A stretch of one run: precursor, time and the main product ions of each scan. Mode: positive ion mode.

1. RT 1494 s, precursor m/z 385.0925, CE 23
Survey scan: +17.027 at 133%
50.6687 <7>
66.7084 <7>
92.3151 <7>
147.2324 <6>
154.8001 <6>
174.5110 <8>
362.9163 <6>
379.6139 <6>
385.0918 <100>

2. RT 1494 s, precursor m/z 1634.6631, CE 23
167.5161 <71>
171.7168 <89>
178.5082 <76>
189.6707 <76>
199.8358 <89>
225.2083 <80>
225.9748 <70>
228.7258 <79>
688.5080 <100>
699.9298 <94>
902.5377 <81>
1221.0120 <78>
1327.4385 <97>

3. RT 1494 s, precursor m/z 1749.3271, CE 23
174.6772 <100>
189.8728 <92>
300.7464 <90>
334.7695 <96>
390.2297 <93>
429.8885 <82>

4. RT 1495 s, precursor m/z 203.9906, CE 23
47.0449 <13>
83.0750 <16>
105.9474 <14>
113.9350 <15>
131.0545 <14>
161.9162 <12>
172.0452 <17>
201.2142 <12>
203.9908 <100>

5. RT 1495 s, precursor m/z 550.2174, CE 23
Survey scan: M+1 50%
134.8096 <92>
143.3873 <93>
153.2244 <92>
167.4298 <90>
177.6553 <88>
208.0580 <100>
276.6706 <92>
474.3729 <97>

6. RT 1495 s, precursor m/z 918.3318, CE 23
110.9431 <90>
253.2334 <96>
263.2131 <97>
301.1579 <89>
313.9707 <87>
443.0211 <94>
474.7582 <100>

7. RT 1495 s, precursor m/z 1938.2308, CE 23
176.0880 <91>
200.3482 <94>
532.2267 <100>

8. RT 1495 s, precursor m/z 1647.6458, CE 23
158.9736 <86>
192.7166 <82>
220.8121 <98>
297.8091 <86>
403.4908 <87>
487.1299 <79>
569.7087 <88>
615.1296 <91>
640.7928 <77>
680.9875 <77>
862.3816 <85>
1147.9727 <98>
1187.0511 <88>
1548.9865 <100>

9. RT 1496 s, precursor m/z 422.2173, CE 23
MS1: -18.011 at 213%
56.8646 <97>
64.1825 <94>
70.3144 <100>
73.7795 <88>
82.6928 <84>
87.1831 <86>
89.6747 <94>
95.3960 <86>
102.2559 <81>
159.6814 <99>
233.2623 <92>

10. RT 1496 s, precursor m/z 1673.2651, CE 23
180.4299 <89>
202.3908 <91>
222.8712 <82>
260.8479 <91>
347.2553 <83>
436.3608 <85>
656.5834 <93>
694.1371 <82>
1670.4843 <100>

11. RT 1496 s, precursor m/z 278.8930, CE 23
72.9837 <98>
136.0299 <99>
209.0558 <100>

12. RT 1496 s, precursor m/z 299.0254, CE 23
209.0488 <92>
246.0482 <93>
256.8485 <100>

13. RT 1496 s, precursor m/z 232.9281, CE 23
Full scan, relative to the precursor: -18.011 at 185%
142.0494 <100>
154.9423 <91>

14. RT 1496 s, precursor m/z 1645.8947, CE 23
186.6722 <93>
232.5699 <85>
368.1645 <100>
441.1520 <90>
454.3050 <89>
899.3712 <85>
953.8113 <94>

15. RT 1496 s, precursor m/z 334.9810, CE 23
116.8801 <87>
126.9238 <85>
205.0239 <100>
243.1609 <78>
251.7669 <77>

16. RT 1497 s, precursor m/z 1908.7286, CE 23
150.7753 <74>
183.4722 <77>
265.7498 <86>
294.0543 <70>
386.7455 <83>
466.7616 <87>
466.8569 <100>
890.2010 <89>

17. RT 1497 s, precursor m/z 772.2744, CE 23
83.0925 <84>
186.8235 <81>
216.1696 <96>
239.0946 <100>
351.3465 <83>

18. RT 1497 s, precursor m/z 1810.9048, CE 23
178.9502 <51>
202.0655 <100>
233.5834 <51>
361.3943 <50>
368.3589 <62>
537.0861 <48>
1533.4163 <58>

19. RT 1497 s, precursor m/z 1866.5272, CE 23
181.9054 <74>
208.1217 <83>
215.4396 <80>
448.1984 <81>
475.3684 <80>
900.3102 <99>
1679.4607 <93>
1715.8240 <100>

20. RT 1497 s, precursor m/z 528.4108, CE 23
82.8655 <90>
236.0865 <100>
393.7487 <91>
450.1068 <95>

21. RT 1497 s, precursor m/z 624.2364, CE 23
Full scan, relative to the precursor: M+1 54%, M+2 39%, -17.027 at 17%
106.8956 <83>
187.0472 <90>
239.0961 <97>
325.9918 <100>
369.1208 <97>
607.0447 <100>

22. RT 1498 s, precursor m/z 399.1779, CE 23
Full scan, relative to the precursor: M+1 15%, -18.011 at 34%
125.0581 <3>
179.9306 <3>
216.8852 <3>
218.2693 <3>
263.0268 <3>
399.1778 <100>

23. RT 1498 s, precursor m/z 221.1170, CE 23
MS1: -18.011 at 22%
55.0620 <7>
58.9471 <7>
58.9703 <6>
75.0997 <6>
90.9767 <29>
107.0884 <6>
191.0707 <6>
203.8005 <7>
221.1172 <100>

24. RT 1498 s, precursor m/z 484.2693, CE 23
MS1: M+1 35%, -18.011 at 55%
72.0943 <37>
155.0232 <48>
273.8029 <44>
484.2747 <100>

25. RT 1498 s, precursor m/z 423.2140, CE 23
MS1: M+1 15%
73.0219 <10>
125.8500 <9>
152.9484 <8>
423.2144 <100>

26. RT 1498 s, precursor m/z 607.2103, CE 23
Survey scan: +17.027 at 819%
65.0696 <96>
146.9945 <80>
195.8080 <97>
345.1649 <100>
388.6789 <96>
573.6780 <86>

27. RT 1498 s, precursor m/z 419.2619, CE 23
56.5959 <88>
73.4678 <97>
97.3224 <100>
106.4181 <88>
246.4325 <94>
259.5383 <92>

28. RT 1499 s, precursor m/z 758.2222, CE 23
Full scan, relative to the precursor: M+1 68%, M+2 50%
149.0448 <9>
167.0550 <9>
202.0884 <8>
221.0852 <12>
239.0951 <18>
281.0512 <23>
295.1036 <7>
299.0618 <100>
341.0188 <7>
355.0698 <35>
359.0281 <33>
415.0371 <31>
429.0886 <59>
503.1080 <47>

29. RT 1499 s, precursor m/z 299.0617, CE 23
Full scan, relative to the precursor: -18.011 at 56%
58.0588 <99>
94.0191 <86>
103.0871 <100>
243.0018 <87>

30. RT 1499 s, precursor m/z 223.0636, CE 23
49.8985 <18>
65.8945 <17>
149.8647 <16>
150.9949 <15>
223.0636 <100>

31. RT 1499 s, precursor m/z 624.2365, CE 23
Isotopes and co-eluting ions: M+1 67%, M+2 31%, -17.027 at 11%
145.8617 <83>
197.9872 <86>
274.6934 <100>
283.9660 <85>
308.7608 <87>
367.9652 <89>
394.9648 <99>
532.6771 <91>

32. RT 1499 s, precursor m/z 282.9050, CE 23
79.0721 <57>
86.9972 <55>
202.0654 <100>

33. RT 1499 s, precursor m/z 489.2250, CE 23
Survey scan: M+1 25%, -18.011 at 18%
54.9938 <7>
121.9556 <6>
141.1343 <7>
146.1672 <7>
275.2585 <6>
428.3469 <7>
489.2247 <100>

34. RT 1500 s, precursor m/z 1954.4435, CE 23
155.0223 <71>
199.6011 <68>
226.5495 <76>
244.6608 <76>
286.2132 <80>
310.4635 <90>
320.6818 <92>
349.5298 <85>
359.6422 <75>
380.2397 <77>
662.7440 <81>
887.1603 <100>
1133.2133 <85>

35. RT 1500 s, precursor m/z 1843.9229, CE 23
177.9243 <70>
184.4607 <83>
216.4146 <79>
218.9520 <70>
249.8830 <71>
290.3890 <70>
565.9268 <100>
641.2903 <83>
1311.5325 <79>
1506.5883 <80>
1589.5090 <83>

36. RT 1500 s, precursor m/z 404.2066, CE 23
80.1004 <74>
146.1395 <82>
159.1011 <82>
186.9495 <80>
227.0801 <77>
270.7019 <82>
353.0882 <100>

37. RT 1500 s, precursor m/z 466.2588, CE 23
95.0779 <89>
103.0408 <72>
156.0919 <91>
159.1927 <100>
184.8091 <92>
370.3084 <78>

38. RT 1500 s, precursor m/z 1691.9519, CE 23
163.5317 <99>
175.6187 <89>
185.6625 <92>
264.2754 <97>
273.6180 <100>
513.4759 <94>

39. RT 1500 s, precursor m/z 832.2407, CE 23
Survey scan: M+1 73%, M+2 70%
159.9757 <7>
168.9853 <6>
202.0659 <6>
215.0704 <8>
221.0849 <14>
239.0961 <14>
281.0518 <12>
287.1573 <6>
299.0623 <22>
355.0701 <100>
415.0377 <13>
429.0886 <15>
651.2323 <7>

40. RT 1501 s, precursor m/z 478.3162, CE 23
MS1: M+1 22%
89.9101 <87>
182.1307 <99>
191.9778 <97>
286.8277 <100>

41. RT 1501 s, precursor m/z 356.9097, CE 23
86.0138 <61>
91.0575 <76>
191.1436 <67>
200.0487 <59>
287.0067 <100>

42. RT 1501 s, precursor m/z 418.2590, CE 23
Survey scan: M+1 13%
63.0160 <84>
121.0731 <100>
123.9586 <83>
172.0215 <83>

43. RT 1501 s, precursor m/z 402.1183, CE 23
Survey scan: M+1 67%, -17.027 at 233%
157.9997 <58>
202.0657 <100>
338.0583 <54>
385.0578 <57>

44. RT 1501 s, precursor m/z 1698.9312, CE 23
159.5794 <62>
202.0886 <100>
386.8684 <67>
521.3035 <59>
819.7155 <79>
960.4948 <68>
1176.1080 <66>

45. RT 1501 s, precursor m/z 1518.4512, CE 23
151.4635 <62>
152.1567 <61>
202.0887 <100>
287.5661 <68>
455.0487 <67>
825.5983 <62>
928.3950 <63>
1178.3580 <72>
1302.1460 <63>
1349.8594 <75>
1389.7874 <75>

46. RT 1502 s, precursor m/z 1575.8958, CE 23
176.8622 <64>
202.0887 <100>
211.5937 <55>
235.1575 <51>
235.3002 <55>
236.1352 <62>
283.5370 <47>
991.6579 <72>
1002.1618 <57>

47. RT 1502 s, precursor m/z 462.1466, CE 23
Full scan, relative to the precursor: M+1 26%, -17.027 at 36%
66.0990 <45>
94.0163 <51>
133.9218 <50>
169.0793 <56>
178.0074 <47>
202.0887 <100>
282.0697 <51>
386.6740 <49>
438.0111 <52>

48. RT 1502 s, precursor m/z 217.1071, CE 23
72.8871 <19>
111.0702 <19>
121.9372 <17>
138.1166 <19>
147.0247 <18>
155.0702 <31>
172.9299 <18>
193.9462 <17>
217.1063 <100>

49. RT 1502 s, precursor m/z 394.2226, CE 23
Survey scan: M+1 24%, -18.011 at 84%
74.0105 <100>
76.8714 <99>
151.9864 <93>
283.0280 <98>

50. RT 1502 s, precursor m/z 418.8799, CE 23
93.0057 <59>
202.0887 <100>
334.3987 <50>
350.8920 <81>

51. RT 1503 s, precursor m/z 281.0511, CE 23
65.0792 <58>
91.9268 <58>
202.0888 <100>
281.0518 <100>

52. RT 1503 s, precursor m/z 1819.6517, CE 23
170.6160 <79>
199.8061 <80>
238.7029 <84>
691.9745 <91>
933.9846 <87>
1082.7979 <100>
1737.2588 <89>

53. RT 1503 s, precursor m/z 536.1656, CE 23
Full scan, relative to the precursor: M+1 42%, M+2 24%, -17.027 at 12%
76.8804 <28>
136.9850 <32>
241.2645 <28>
279.7415 <30>
281.0513 <48>
299.0621 <100>
349.4147 <30>
415.0371 <89>
503.1063 <40>

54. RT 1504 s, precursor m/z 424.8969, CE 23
76.9956 <88>
95.0024 <92>
173.0237 <90>
272.9988 <92>
401.9576 <100>

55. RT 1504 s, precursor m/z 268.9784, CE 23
52.0584 <94>
68.0668 <96>
105.8681 <94>
118.8741 <86>
189.9751 <100>
215.8687 <96>
244.2941 <89>

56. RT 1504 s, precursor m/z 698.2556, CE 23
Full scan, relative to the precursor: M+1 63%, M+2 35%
103.9526 <60>
142.1181 <51>
187.0327 <43>
218.0717 <45>
239.0950 <100>
261.1574 <46>
295.1033 <57>
307.9024 <44>
381.1713 <51>
427.9337 <44>
517.8621 <42>
571.6000 <49>
589.6553 <44>
688.8008 <46>

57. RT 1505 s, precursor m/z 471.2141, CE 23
53.9129 <28>
56.9614 <31>
58.9026 <26>
66.9411 <26>
121.0575 <31>
175.9886 <31>
471.2142 <100>

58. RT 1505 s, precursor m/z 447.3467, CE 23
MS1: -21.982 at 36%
61.9027 <73>
63.9004 <79>
65.9606 <76>
94.9884 <82>
134.0312 <84>
153.8148 <86>
293.0399 <86>
321.3848 <84>
330.2487 <83>
425.8714 <85>
429.1453 <100>

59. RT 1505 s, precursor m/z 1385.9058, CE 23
358.0198 <88>
361.2545 <90>
543.2632 <100>
1300.8220 <91>

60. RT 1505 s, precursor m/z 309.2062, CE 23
58.3747 <80>
67.3146 <99>
74.6416 <84>
86.6253 <79>
95.9480 <82>
96.5674 <88>
120.3907 <86>
165.6343 <97>
206.2325 <82>
208.8344 <100>

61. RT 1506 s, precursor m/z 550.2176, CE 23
105.9524 <100>
194.1974 <99>
320.1636 <89>
379.0403 <99>
481.2335 <83>
524.2567 <96>

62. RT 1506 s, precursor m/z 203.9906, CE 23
70.9116 <15>
102.0945 <14>
174.0838 <14>
203.9908 <100>

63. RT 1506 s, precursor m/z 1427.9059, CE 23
172.2223 <76>
248.9308 <93>
290.8444 <82>
341.7876 <86>
681.4911 <96>
942.5253 <97>
1289.9370 <100>

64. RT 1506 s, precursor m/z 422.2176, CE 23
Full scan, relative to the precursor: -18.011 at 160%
52.0714 <80>
65.0376 <84>
91.0192 <88>
96.1235 <82>
111.9865 <84>
167.1027 <97>
168.8388 <79>
196.9347 <78>
208.1433 <88>
257.7366 <87>
294.1943 <92>
333.1798 <79>
364.9644 <100>

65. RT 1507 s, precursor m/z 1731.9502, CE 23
183.7292 <69>
243.7491 <61>
328.7149 <70>
358.9096 <82>
477.6589 <62>
487.3503 <63>
509.5565 <66>
807.1837 <75>
838.2181 <69>
981.9371 <65>
1000.9026 <73>
1165.2363 <66>
1409.8180 <100>

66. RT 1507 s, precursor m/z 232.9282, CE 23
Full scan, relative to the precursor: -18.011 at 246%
174.1833 <78>
223.2213 <100>

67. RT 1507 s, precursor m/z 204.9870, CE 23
83.9392 <10>
88.9782 <25>
133.0619 <11>
203.0704 <11>
204.9871 <100>

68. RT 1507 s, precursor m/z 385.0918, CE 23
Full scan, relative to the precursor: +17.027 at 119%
51.9035 <10>
84.8895 <10>
93.9489 <10>
102.8708 <10>
385.0920 <100>

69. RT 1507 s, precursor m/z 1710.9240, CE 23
252.6879 <81>
335.1927 <90>
514.5241 <90>
684.8221 <100>
795.5742 <92>
1437.2415 <87>

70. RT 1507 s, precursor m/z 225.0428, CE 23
120.1478 <38>
225.0426 <100>

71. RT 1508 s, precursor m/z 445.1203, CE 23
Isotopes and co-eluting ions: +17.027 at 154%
52.9091 <39>
79.9707 <48>
116.8926 <56>
123.0800 <47>
209.2631 <45>
314.2433 <48>
359.0280 <100>
392.3346 <49>
408.2268 <51>

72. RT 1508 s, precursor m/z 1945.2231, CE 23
302.0253 <79>
311.2922 <84>
331.5353 <82>
363.4718 <78>
378.4400 <81>
381.6997 <78>
484.6555 <79>
947.6711 <100>
1327.0996 <81>
1407.9983 <89>
1627.1023 <90>
1791.4390 <93>

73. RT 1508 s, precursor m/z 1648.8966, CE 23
167.2235 <93>
171.3599 <93>
233.4354 <85>
322.2469 <86>
372.6385 <85>
384.0068 <90>
507.4220 <99>
859.6437 <100>
1118.3914 <98>

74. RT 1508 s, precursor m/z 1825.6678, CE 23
252.0099 <77>
260.6842 <86>
334.7026 <97>
463.9614 <73>
495.1035 <93>
672.2911 <97>
699.3942 <81>
843.7970 <100>
1685.7085 <84>

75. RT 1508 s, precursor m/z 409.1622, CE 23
75.9548 <23>
88.8750 <26>
125.8533 <25>
163.1123 <27>
318.7927 <28>
326.3256 <28>
336.8650 <29>
387.6775 <28>
409.1622 <100>

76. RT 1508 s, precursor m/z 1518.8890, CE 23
158.5786 <66>
166.3723 <70>
285.5998 <69>
296.8832 <62>
385.5078 <67>
403.5377 <68>
436.1913 <69>
999.3433 <82>
1006.7705 <78>
1008.2543 <100>
1023.7229 <79>
1205.4098 <74>
1219.5985 <74>

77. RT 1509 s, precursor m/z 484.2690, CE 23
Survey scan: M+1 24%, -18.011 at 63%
56.9060 <38>
79.0419 <34>
82.0772 <37>
223.2191 <36>
469.0176 <37>
484.2738 <100>

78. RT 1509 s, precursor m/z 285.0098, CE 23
108.9301 <92>
130.0664 <100>

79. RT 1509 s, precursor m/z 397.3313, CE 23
58.1532 <24>
66.6961 <24>
67.9303 <23>
85.4334 <25>
92.8188 <23>
126.2858 <24>
148.8010 <25>
156.5378 <26>
239.3987 <25>
397.3312 <100>

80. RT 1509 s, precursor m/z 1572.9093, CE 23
153.3197 <87>
233.9841 <79>
268.3981 <77>
407.9600 <75>
461.9773 <88>
1077.5808 <100>
1099.3065 <88>
1314.0381 <90>

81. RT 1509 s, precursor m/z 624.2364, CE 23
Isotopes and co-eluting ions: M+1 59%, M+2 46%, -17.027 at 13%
75.2417 <92>
80.6476 <85>
80.6617 <94>
96.7883 <97>
105.9773 <82>
151.0379 <86>
162.5194 <92>
182.6003 <100>
243.5717 <87>
467.5523 <93>

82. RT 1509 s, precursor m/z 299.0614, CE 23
58.0386 <86>
66.0865 <87>
243.1020 <97>
254.1406 <100>

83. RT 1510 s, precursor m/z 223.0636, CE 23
154.1029 <14>
159.9381 <17>
223.0635 <100>

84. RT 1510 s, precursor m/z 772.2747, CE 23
155.9645 <69>
239.0951 <100>
330.7720 <63>
402.8385 <82>
540.5322 <67>
751.7175 <65>
762.0950 <63>

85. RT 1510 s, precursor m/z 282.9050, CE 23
50.9102 <98>
50.9652 <90>
87.0445 <94>
159.0713 <93>
243.2250 <100>
279.8446 <92>

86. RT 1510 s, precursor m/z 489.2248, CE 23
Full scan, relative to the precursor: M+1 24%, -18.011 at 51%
66.8887 <7>
411.1928 <7>
454.4686 <8>
489.2247 <100>

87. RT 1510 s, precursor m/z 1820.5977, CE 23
158.8075 <80>
176.8979 <87>
216.8994 <88>
280.2178 <84>
349.8605 <84>
410.9834 <86>
519.6219 <88>
843.2621 <87>
887.4267 <91>
994.5630 <95>
1168.5840 <92>
1260.2570 <100>

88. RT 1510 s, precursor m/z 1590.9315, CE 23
158.7441 <79>
243.2500 <100>
257.1145 <83>
307.6918 <86>
311.9666 <92>
325.6600 <85>
347.6233 <82>
410.3293 <84>
454.1179 <85>
479.5620 <99>
566.1406 <86>
1308.7102 <98>
1423.1538 <87>

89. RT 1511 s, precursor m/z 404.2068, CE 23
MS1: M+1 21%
71.0056 <100>
76.0447 <74>
110.1086 <85>
214.8387 <78>
246.9991 <100>
313.7241 <76>
389.0408 <92>

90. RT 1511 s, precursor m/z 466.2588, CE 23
69.1909 <87>
96.5335 <89>
106.1155 <92>
114.3279 <96>
140.8667 <81>
158.5536 <100>
229.3445 <90>
237.5678 <100>
320.8696 <85>

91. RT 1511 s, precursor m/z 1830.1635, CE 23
202.0887 <100>
229.5077 <58>
241.1649 <65>
241.1957 <60>
604.1223 <74>
655.4086 <61>
872.9133 <62>
1181.3917 <77>
1660.2766 <59>
1768.6786 <68>

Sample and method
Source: Homo sapiens
Mass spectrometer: Thermo Orbitrap Exploris 240
Study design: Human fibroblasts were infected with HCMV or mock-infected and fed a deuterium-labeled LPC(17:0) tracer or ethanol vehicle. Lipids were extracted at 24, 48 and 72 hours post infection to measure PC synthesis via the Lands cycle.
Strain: HFF-hTERT fibroblasts
Treatment: HCMV infection (TB40/E-GFP)
Material: cultured fibroblast cells
Time: 48 hours post infection
Run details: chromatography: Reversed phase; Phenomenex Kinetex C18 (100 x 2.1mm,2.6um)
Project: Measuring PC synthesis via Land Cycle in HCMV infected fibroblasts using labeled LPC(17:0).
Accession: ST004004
